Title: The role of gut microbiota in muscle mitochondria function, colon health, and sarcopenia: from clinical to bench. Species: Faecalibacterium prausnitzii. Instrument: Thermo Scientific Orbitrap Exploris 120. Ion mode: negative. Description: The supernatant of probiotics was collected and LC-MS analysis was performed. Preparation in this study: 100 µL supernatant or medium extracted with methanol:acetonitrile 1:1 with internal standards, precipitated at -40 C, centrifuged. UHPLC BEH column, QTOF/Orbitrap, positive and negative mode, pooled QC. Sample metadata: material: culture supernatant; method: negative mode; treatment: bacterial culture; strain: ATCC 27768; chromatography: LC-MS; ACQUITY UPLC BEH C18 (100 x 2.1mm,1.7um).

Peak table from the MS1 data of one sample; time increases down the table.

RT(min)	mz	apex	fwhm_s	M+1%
4.86	369.2	5.4e5	9	16
4.86	159.0	4.6e5	3	-
4.86	217.1	4.3e5	6	12
4.86	667.4	3.0e5	3	33
4.86	891.4	2.3e5	7	-
4.86	641.3	2.1e5	11	-
4.86	815.4	1.9e5	3	-
4.86	327.2	1.8e5	7	-
4.86	280.1	1.5e5	9	-
4.86	548.3	1.4e5	5	-
4.87	179.1	8.4e5	11	-
4.87	176.1	5.2e5	15	-
4.87	341.2	2.8e5	5	22
4.87	717.3	2.7e5	9	-
4.87	325.2	1.7e5	6	-
4.87	241.1	1.2e5	3	-
4.87	197.0	1.1e5	7	-
4.88	227.1	5.9e5	5	10
4.88	293.1	5.4e5	9	-
4.88	565.2	3.7e5	6	13
4.88	313.1	3.3e5	5	-
4.88	203.1	3.3e5	6	-
4.88	739.2	2.2e5	4	-
4.88	165.0	2.1e5	12	-
4.88	483.3	1.8e5	5	-
4.88	913.4	1.6e5	5	-
4.89	319.1	2.0e6	5	12
4.89	543.2	7.7e5	7	21
4.89	309.2	4.3e5	5	16
4.89	265.1	3.4e5	10	-
4.89	487.2	3.0e5	5	-
4.89	167.0	2.8e5	13	-
4.89	195.1	2.5e5	11	-
4.89	641.1	1.8e5	7	-
4.89	369.1	1.8e5	9	-
4.89	292.1	1.7e5	8	-
4.89	259.1	1.5e5	7	-
4.89	104.0	1.3e5	13	-
4.89	316.1	1.3e5	13	-
4.90	177.0	1.9e6	21	-
